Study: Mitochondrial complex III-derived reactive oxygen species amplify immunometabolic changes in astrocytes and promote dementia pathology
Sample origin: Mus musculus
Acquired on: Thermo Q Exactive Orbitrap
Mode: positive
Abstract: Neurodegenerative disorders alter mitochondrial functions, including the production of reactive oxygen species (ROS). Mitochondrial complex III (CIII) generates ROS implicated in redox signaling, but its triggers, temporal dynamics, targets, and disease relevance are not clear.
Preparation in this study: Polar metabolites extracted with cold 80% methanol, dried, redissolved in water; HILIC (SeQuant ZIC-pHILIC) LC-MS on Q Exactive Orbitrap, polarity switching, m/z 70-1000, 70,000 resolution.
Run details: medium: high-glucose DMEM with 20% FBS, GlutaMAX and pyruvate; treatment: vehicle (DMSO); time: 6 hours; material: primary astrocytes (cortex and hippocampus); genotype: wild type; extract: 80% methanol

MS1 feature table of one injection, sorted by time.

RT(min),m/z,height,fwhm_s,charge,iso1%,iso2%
9.77,502.660,1.6e5,7,-,-,-
9.77,301.592,1.4e5,5,-,-,-
9.77,98.983,7.8e4,12,-,-,-
9.79,336.087,5.0e5,14,-,-,-
9.79,426.625,4.5e5,7,-,-,-
9.79,600.177,4.1e5,11,-,-,-
9.79,486.220,2.8e5,13,-,-,-
9.79,573.158,2.7e5,11,1,27,54
9.79,556.174,2.7e5,6,-,-,-
9.79,86.096,2.4e5,13,-,-,-
9.79,569.185,2.3e5,6,2,48,-
9.79,329.067,2.0e5,11,-,-,-
9.79,444.158,1.9e5,5,-,-,-
9.79,71.072,1.5e5,9,-,-,-
9.81,555.174,4.0e5,11,2,42,-
9.81,597.202,3.8e5,11,1,49,16
9.81,830.260,3.3e5,13,1,53,57
9.81,586.172,3.2e5,13,2,61,-
9.81,696.732,3.0e5,9,2,112,-
9.81,374.638,2.4e5,9,-,-,-
9.81,534.185,1.7e5,6,-,-,-
9.81,134.297,6.6e4,6,-,-,-
9.82,358.457,4.9e5,12,-,-,-
9.82,361.209,3.9e5,11,-,-,-
9.82,620.221,3.5e5,12,2,43,-
9.82,503.189,3.3e5,11,2,60,-
9.82,359.123,2.9e5,6,-,-,-
9.82,277.083,2.6e5,11,-,-,-
9.82,207.081,2.1e5,14,-,-,-
9.82,857.278,1.8e5,14,-,-,-
9.82,684.727,1.5e5,6,-,-,-
9.82,631.212,1.5e5,13,2,43,-
9.82,72.747,1.4e5,9,-,-,-
9.82,166.061,5.3e4,9,-,-,-
9.84,284.106,3.5e5,11,-,-,-
9.84,72.748,3.5e5,8,-,-,-
9.84,365.780,3.4e5,8,-,-,-
9.84,714.724,2.5e5,9,2,73,-
9.84,451.815,2.1e5,7,-,-,-
9.84,72.804,1.9e5,8,-,-,-
